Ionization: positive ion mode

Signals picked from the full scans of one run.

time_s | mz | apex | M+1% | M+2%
42 | 642.880 | 2.2e2 | - | -
42 | 128.022 | 2.0e2 | - | -
42 | 245.021 | 8.2e1 | - | -
43 | 223.990 | 5.1e2 | - | -
43 | 640.888 | 3.9e2 | - | -
43 | 182.963 | 3.8e2 | - | -
43 | 112.007 | 3.2e2 | - | -
43 | 638.885 | 3.2e2 | - | -
43 | 641.885 | 2.9e2 | - | -
43 | 200.976 | 2.8e2 | - | -
43 | 213.918 | 2.8e2 | - | -
43 | 639.888 | 2.7e2 | - | -
43 | 254.946 | 2.7e2 | 29 | -
43 | 669.840 | 2.5e2 | - | -
43 | 243.024 | 2.5e2 | - | -
43 | 382.933 | 2.2e2 | - | -
43 | 225.991 | 2.0e2 | 19 | -
43 | 224.994 | 1.8e2 | - | -
43 | 184.966 | 1.5e2 | - | -
43 | 268.951 | 1.5e2 | - | -
43 | 114.990 | 1.4e2 | - | -
43 | 170.069 | 1.4e2 | - | -
43 | 643.870 | 1.3e2 | - | -
43 | 151.038 | 1.3e2 | - | -
43 | 673.835 | 1.2e2 | 53 | -
43 | 112.970 | 1.2e2 | - | -
43 | 524.908 | 1.1e2 | - | -
43 | 410.926 | 1.1e2 | - | -
43 | 201.977 | 9.3e1 | - | -
43 | 214.919 | 8.4e1 | - | -
43 | 702.797 | 8.3e1 | - | -
43 | 527.889 | 8.2e1 | - | -
43 | 412.927 | 7.3e1 | - | -
43 | 131.040 | 7.3e1 | - | -
43 | 612.890 | 7.2e1 | - | -
43 | 129.039 | 3.6e2 | - | -
43 | 111.010 | 3.3e2 | - | -
43 | 140.963 | 3.0e2 | - | -
43 | 671.844 | 2.5e2 | - | -
43 | 670.845 | 2.0e2 | - | -
43 | 413.889 | 1.9e2 | - | -
43 | 268.954 | 1.6e2 | - | -
43 | 183.966 | 1.3e2 | - | -
43 | 299.906 | 1.1e2 | - | -
43 | 127.027 | 1.1e2 | - | -
43 | 414.887 | 1.1e2 | - | -
43 | 244.023 | 1.0e2 | - | -
43 | 231.930 | 9.9e1 | - | -
43 | 525.906 | 8.0e1 | - | -
43 | 270.953 | 7.4e1 | - | -
44 | 110.001 | 8.2e2 | - | -
44 | 383.931 | 1.3e2 | - | -
44 | 273.975 | 7.9e1 | - | -
44 | 526.902 | 7.1e1 | - | -
46 | 322.870 | 3.7e2 | - | -
47 | 526.760 | 2.8e2 | - | -
47 | 274.878 | 2.7e2 | - | -
47 | 442.804 | 2.1e2 | - | -
47 | 190.915 | 1.1e2 | - | -
47 | 542.732 | 6.7e2 | - | -
47 | 632.656 | 2.4e2 | - | -
47 | 716.614 | 2.3e2 | - | -
47 | 718.615 | 1.8e2 | - | -
47 | 694.688 | 8.5e1 | - | -
47 | 358.839 | 7.8e1 | - | -
48 | 290.848 | 2.6e3 | - | -
48 | 206.883 | 1.6e3 | - | -
48 | 122.924 | 1.0e3 | - | -
48 | 292.850 | 9.2e2 | - | -
48 | 208.888 | 5.3e2 | - | -
48 | 460.771 | 3.0e2 | - | -
48 | 124.925 | 2.1e2 | - | -
48 | 374.813 | 1.3e2 | - | -
48 | 294.850 | 1.2e2 | - | -
48 | 968.496 | 8.4e1 | - | -
49 | 112.898 | 5.6e2 | - | -
49 | 114.895 | 3.1e2 | - | -
49 | 175.119 | 2.1e2 | - | -
50 | 185.036 | 2.5e2 | - | -
50 | 222.033 | 2.1e2 | - | -
50 | 171.019 | 1.9e2 | - | -
50 | 105.112 | 9.3e1 | - | -
51 | 148.058 | 6.2e2 | - | -
51 | 130.048 | 4.5e2 | - | -
52 | 147.077 | 4.1e2 | - | -
52 | 104.072 | 1.7e2 | - | -
52 | 102.056 | 1.5e2 | - | -
52 | 219.029 | 1.9e2 | - | -
53 | 455.116 | 1.5e3 | - | -
54 | 138.055 | 3.7e2 | - | -
54 | 294.070 | 1.6e2 | - | -
54 | 247.046 | 1.4e2 | - | -
55 | 116.068 | 5.6e2 | 14 | -
55 | 543.134 | 6.9e2 | 21 | -
55 | 325.114 | 4.5e2 | 17 | -
55 | 335.068 | 4.4e2 | 14 | -
55 | 490.182 | 3.4e2 | 17 | -
55 | 127.041 | 2.3e2 | - | -
55 | 489.196 | 2.2e2 | - | -
55 | 343.129 | 2.2e2 | - | -
55 | 161.095 | 1.4e2 | - | -
55 | 145.052 | 1.4e2 | - | -
56 | 348.072 | 8.8e2 | - | -
56 | 276.122 | 6.7e2 | - | -
56 | 503.214 | 1.8e2 | - | -
56 | 484.120 | 1.6e2 | - | -
56 | 123.058 | 1.4e2 | - | -
56 | 349.080 | 1.2e2 | - | -
56 | 163.062 | 9.5e1 | - | -
56 | 217.134 | 7.3e1 | - | -
56 | 381.070 | 3.1e3 | - | -
56 | 382.080 | 9.6e2 | - | -
56 | 383.082 | 7.4e2 | 16 | -
56 | 723.199 | 4.5e2 | 27 | 17
56 | 365.108 | 4.3e2 | 14 | -
56 | 1065.320 | 1.8e2 | 32 | -
56 | 1407.438 | 1.2e2 | 53 | -
56 | 476.167 | 9.0e1 | - | -
56 | 738.158 | 8.3e1 | - | -
56 | 613.162 | 7.6e1 | - | -
57 | 460.203 | 5.3e2 | - | -
57 | 381.549 | 7.1e1 | - | -
57 | 118.087 | 3.7e2 | - | -
57 | 797.139 | 1.1e2 | 35 | 31
57 | 264.028 | 8.5e1 | - | -
58 | 277.036 | 2.7e2 | - | -
58 | 859.125 | 9.0e1 | - | -
58 | 242.994 | 5.2e2 | - | -
58 | 623.068 | 1.4e2 | 26 | 23
59 | 517.014 | 1.3e2 | - | -
59 | 280.951 | 8.9e1 | - | -
59 | 169.016 | 8.3e1 | - | -
74 | 276.125 | 1.5e2 | - | -
79 | 118.087 | 2.8e2 | 7 | -
80 | 348.070 | 9.2e2 | - | -
80 | 364.070 | 9.8e1 | - | -
80 | 161.095 | 9.3e1 | - | -
85 | 133.034 | 1.1e2 | - | -
86 | 150.060 | 1.8e2 | - | -
89 | 449.974 | 9.0e1 | - | -
89 | 169.013 | 3.0e2 | - | -
89 | 113.025 | 9.8e1 | - | -
89 | 143.037 | 9.3e1 | - | -
89 | 125.025 | 8.4e1 | - | -
89 | 450.982 | 7.6e1 | 42 | -
89 | 222.066 | 7.3e1 | - | -
90 | 242.994 | 2.4e2 | 12 | 14
90 | 440.988 | 9.3e1 | - | -
91 | 393.987 | 3.2e2 | 18 | -
91 | 129.019 | 3.0e2 | 13 | -
91 | 437.979 | 2.9e2 | - | -
91 | 438.985 | 2.8e2 | - | -
91 | 139.004 | 2.6e2 | 10 | -
91 | 337.094 | 1.7e2 | 33 | -
91 | 157.015 | 1.0e2 | - | -
91 | 111.009 | 8.8e1 | - | -
91 | 147.031 | 8.2e1 | - | -
91 | 230.993 | 1.2e2 | - | -
105 | 141.962 | 7.2e1 | - | -
106 | 123.046 | 2.0e2 | - | -
108 | 322.088 | 3.5e2 | 29 | -
108 | 330.069 | 7.9e1 | - | -
108 | 130.053 | 7.6e1 | - | -
109 | 643.176 | 1.6e2 | - | -
110 | 332.143 | 9.5e1 | - | -
110 | 113.036 | 7.4e1 | - | -
112 | 182.079 | 6.5e2 | - | -
112 | 136.077 | 2.8e2 | 9 | -
112 | 183.088 | 1.2e2 | - | -
112 | 147.048 | 1.1e2 | - | -
112 | 269.166 | 9.7e1 | - | -
113 | 165.055 | 4.8e2 | - | -
113 | 613.162 | 4.7e2 | 24 | 14
113 | 307.082 | 3.7e2 | 18 | -
113 | 123.045 | 9.0e1 | - | -
113 | 346.057 | 7.7e1 | - | -
113 | 101.024 | 1.2e2 | - | -
117 | 132.100 | 5.2e2 | - | -
117 | 348.074 | 2.9e2 | 15 | -
119 | 269.112 | 4.7e2 | 19 | -
119 | 136.062 | 3.9e2 | - | -
122 | 132.096 | 6.7e2 | - | -
122 | 133.107 | 1.2e2 | - | -
123 | 152.058 | 1.7e2 | - | -
126 | 346.118 | 1.8e2 | - | -
127 | 334.167 | 8.3e1 | - | -
129 | 229.157 | 8.7e1 | - | -
136 | 203.142 | 8.6e1 | - | -
138 | 538.131 | 1.5e2 | - | -
148 | 247.130 | 1.2e2 | - | -
152 | 121.085 | 2.2e2 | - | -
153 | 167.092 | 2.6e2 | - | -
153 | 131.052 | 9.5e1 | - | -
155 | 311.129 | 9.3e1 | - | -
157 | 368.102 | 8.9e1 | - | -
158 | 384.119 | 1.7e2 | - | -
162 | 220.117 | 5.6e2 | - | -
163 | 219.135 | 2.4e2 | - | -
170 | 203.141 | 1.8e2 | - | -
175 | 474.176 | 5.9e2 | 27 | -
183 | 501.126 | 1.7e2 | 27 | -
185 | 231.174 | 9.8e1 | - | -
185 | 235.148 | 1.1e2 | - | -
185 | 141.961 | 7.2e1 | - | -
188 | 448.197 | 7.1e2 | 27 | -
188 | 229.160 | 8.5e1 | - | -
191 | 205.097 | 6.0e2 | - | -
192 | 593.201 | 1.3e2 | - | -
195 | 561.244 | 2.9e2 | - | -
197 | 359.233 | 1.1e2 | - | -
198 | 338.092 | 9.0e1 | - | -
200 | 231.173 | 2.8e2 | - | -
200 | 757.216 | 1.5e2 | - | -
208 | 787.236 | 1.3e2 | 39 | -
210 | 611.165 | 1.8e2 | 33 | -
216 | 582.156 | 3.2e3 | 31 | 7
216 | 1161.294 | 5.2e2 | - | -
216 | 1163.309 | 1.6e2 | - | -
216 | 580.143 | 1.8e2 | - | -
216 | 563.140 | 1.7e2 | - | -
216 | 579.130 | 1.2e2 | - | -
216 | 608.108 | 1.1e2 | 37 | -
217 | 613.141 | 1.1e2 | 43 | -
217 | 1215.209 | 9.4e1 | 49 | -
217 | 436.179 | 1.1e2 | 30 | -
219 | 177.057 | 1.5e2 | - | -
223 | 401.158 | 8.7e1 | 24 | -
226 | 265.161 | 1.1e2 | - | -
227 | 595.164 | 4.1e2 | 34 | -
227 | 581.143 | 5.6e3 | - | -
227 | 613.150 | 1.4e2 | - | -
228 | 583.159 | 7.9e2 | 24 | -
228 | 406.170 | 9.8e1 | - | -
228 | 579.141 | 1.2e2 | - | -
230 | 727.213 | 1.4e2 | - | -
231 | 1161.292 | 3.1e2 | 53 | -
231 | 608.108 | 8.8e1 | - | -
231 | 582.155 | 2.7e3 | - | -
231 | 245.189 | 2.0e2 | - | -
231 | 563.142 | 1.8e2 | - | -
231 | 580.145 | 1.6e2 | - | -
231 | 613.143 | 1.6e2 | - | -
232 | 1145.301 | 2.1e2 | 56 | -
232 | 1710.441 | 8.5e1 | - | -
232 | 406.166 | 8.1e1 | - | -
233 | 566.159 | 3.2e3 | 28 | -
233 | 547.150 | 2.2e2 | - | -
233 | 1129.309 | 1.9e2 | - | -
234 | 233.086 | 9.8e1 | - | -
234 | 209.155 | 7.7e1 | - | -
235 | 449.109 | 3.8e2 | - | -
235 | 613.426 | 2.0e2 | 92 | -
235 | 612.166 | 5.3e3 | 35 | 9
235 | 1221.319 | 4.3e2 | 53 | 25
235 | 609.146 | 2.0e2 | - | -
235 | 1831.467 | 1.7e2 | - | -
235 | 1275.239 | 1.1e2 | 54 | -
236 | 610.151 | 2.6e2 | - | -
236 | 665.080 | 1.6e2 | - | -
236 | 643.154 | 1.6e2 | 35 | -
236 | 664.073 | 1.4e2 | - | -
236 | 515.139 | 1.1e2 | - | -
238 | 757.223 | 1.6e2 | - | -
238 | 422.164 | 1.2e2 | - | -
239 | 595.169 | 6.0e2 | - | -
239 | 581.152 | 2.4e2 | - | -
240 | 337.061 | 2.5e2 | - | -
241 | 191.143 | 7.3e1 | - | -
242 | 652.811 | 2.0e2 | 66 | -
244 | 566.159 | 2.1e3 | 28 | -
244 | 245.190 | 2.2e2 | - | -
245 | 340.073 | 9.6e2 | - | -
245 | 341.089 | 2.4e2 | - | -
245 | 727.211 | 2.1e2 | 34 | -
245 | 730.051 | 2.1e2 | 65 | 22
245 | 1406.190 | 7.7e1 | - | -
245 | 787.228 | 1.4e2 | - | -
245 | 437.996 | 9.7e1 | - | -
245 | 434.019 | 8.9e1 | 30 | -
247 | 450.111 | 1.1e3 | 27 | 6
247 | 448.102 | 1.7e2 | - | -
247 | 431.102 | 8.9e1 | - | -
249 | 618.068 | 9.0e1 | 64 | -
249 | 566.159 | 3.3e3 | 32 | 7
249 | 1129.306 | 2.0e2 | 56 | -
249 | 1694.467 | 1.1e2 | - | -
250 | 547.146 | 2.7e2 | - | -
252 | 159.103 | 8.3e1 | - | -
253 | 757.216 | 8.3e1 | 39 | -
253 | 634.229 | 7.5e1 | - | -
254 | 611.167 | 8.2e1 | - | -
256 | 1242.239 | 1.8e2 | 90 | 45
256 | 1837.415 | 7.3e1 | - | -
257 | 596.168 | 6.2e3 | - | -
257 | 433.118 | 5.9e2 | 29 | 5
257 | 598.173 | 5.7e2 | - | -
257 | 597.413 | 2.4e2 | - | -
257 | 598.402 | 1.6e2 | - | -
257 | 595.744 | 1.5e2 | - | -
257 | 1783.481 | 1.2e2 | 112 | 54
257 | 597.564 | 1.4e2 | - | -
257 | 1189.331 | 1.0e2 | - | -
258 | 648.082 | 1.7e2 | - | -
258 | 649.090 | 1.6e2 | - | -
260 | 480.223 | 1.0e3 | 27 | -
261 | 741.200 | 1.4e2 | - | -
262 | 239.132 | 1.1e2 | - | -
263 | 758.203 | 4.9e3 | 30 | 9
263 | 565.158 | 4.4e2 | 31 | -
263 | 756.195 | 1.1e2 | - | -
263 | 811.122 | 8.9e1 | - | -
263 | 755.185 | 8.2e1 | - | -
264 | 1381.373 | 8.1e1 | - | -
265 | 626.182 | 5.6e3 | 36 | 9
265 | 787.211 | 5.2e3 | 37 | 12
265 | 482.240 | 6.4e2 | 31 | -
265 | 625.770 | 1.3e2 | - | -
265 | 1302.256 | 9.2e1 | 106 | -
265 | 1412.395 | 8.6e1 | - | -
266 | 678.094 | 1.4e2 | - | -
266 | 679.097 | 1.2e2 | 37 | -
266 | 579.173 | 1.1e2 | - | -
267 | 480.224 | 9.5e2 | 28 | -
268 | 737.080 | 1.2e2 | - | -
269 | 611.163 | 1.1e2 | 40 | -
269 | 482.240 | 4.6e2 | - | -
269 | 736.753 | 1.0e2 | 115 | -
270 | 771.207 | 1.2e2 | - | -
271 | 653.136 | 1.9e2 | - | -
271 | 801.229 | 8.1e1 | - | -
271 | 683.147 | 1.2e3 | 30 | 10
272 | 279.175 | 1.1e2 | - | -
272 | 715.135 | 8.9e1 | 52 | -
272 | 433.114 | 9.8e2 | 32 | -
274 | 757.200 | 3.8e2 | 43 | -
275 | 787.212 | 2.3e2 | 42 | 21
278 | 339.074 | 3.4e2 | - | -
279 | 341.139 | 1.9e2 | - | -
279 | 323.134 | 1.6e2 | - | -
279 | 503.193 | 8.9e2 | 31 | 6
279 | 311.131 | 2.4e2 | 31 | -
279 | 593.157 | 1.9e2 | 37 | -
279 | 538.234 | 1.5e2 | - | -
279 | 520.200 | 1.2e2 | 29 | -
279 | 669.168 | 9.4e1 | - | -
279 | 358.146 | 7.9e1 | - | -
280 | 757.201 | 8.8e2 | 42 | 10
280 | 787.212 | 2.3e2 | 41 | -
281 | 147.044 | 3.1e2 | - | -
281 | 165.057 | 7.8e1 | - | -
283 | 463.124 | 1.0e3 | 26 | -
284 | 449.111 | 7.1e2 | - | -
284 | 339.077 | 1.6e2 | - | -
285 | 655.191 | 9.7e1 | - | -
286 | 321.065 | 2.5e2 | - | -
286 | 479.121 | 2.4e2 | - | -
287 | 141.961 | 7.5e1 | - | -
288 | 577.157 | 9.9e1 | - | -
289 | 758.024 | 1.0e2 | 114 | -
290 | 147.046 | 1.2e2 | - | -
290 | 802.231 | 3.4e3 | 32 | 8
291 | 805.222 | 1.0e2 | - | -
291 | 742.207 | 3.9e3 | 31 | 7
291 | 177.057 | 8.2e1 | - | -
292 | 493.136 | 7.9e2 | 27 | -
292 | 331.083 | 7.5e2 | - | -
292 | 772.214 | 7.2e3 | 31 | 8
292 | 1541.426 | 1.5e2 | - | -
292 | 332.092 | 1.4e2 | 19 | -
293 | 774.233 | 5.2e2 | - | -
293 | 825.134 | 1.3e2 | 34 | 30
293 | 824.130 | 8.8e1 | - | -
293 | 770.207 | 8.5e1 | - | -
294 | 655.188 | 5.2e2 | 33 | -
295 | 509.132 | 7.6e1 | - | -
297 | 567.180 | 9.6e1 | - | -
298 | 182.192 | 8.7e1 | - | -
299 | 577.162 | 1.1e2 | 36 | -
299 | 700.194 | 7.2e1 | - | -
301 | 569.319 | 1.0e2 | - | -
302 | 639.192 | 2.6e3 | 29 | 9
303 | 609.184 | 2.5e2 | - | -
305 | 347.081 | 9.6e1 | - | -
305 | 509.132 | 8.9e1 | - | -
305 | 577.158 | 7.5e2 | 33 | -
305 | 579.177 | 7.3e1 | - | -
307 | 625.178 | 5.1e2 | 33 | -
307 | 317.034 | 1.0e2 | - | -
307 | 741.204 | 1.7e3 | 40 | 13
308 | 801.223 | 2.3e2 | 46 | 19
308 | 787.218 | 8.5e1 | 43 | -
309 | 771.215 | 1.1e3 | 40 | 13
310 | 799.177 | 1.0e2 | 43 | -
312 | 433.120 | 1.0e2 | - | -
314 | 353.091 | 4.9e2 | 19 | -
315 | 859.194 | 8.7e2 | 46 | 14
317 | 1038.185 | 1.1e2 | 91 | -
317 | 331.082 | 9.8e1 | - | -
318 | 493.117 | 4.6e3 | - | -
318 | 985.264 | 2.5e3 | 47 | 17
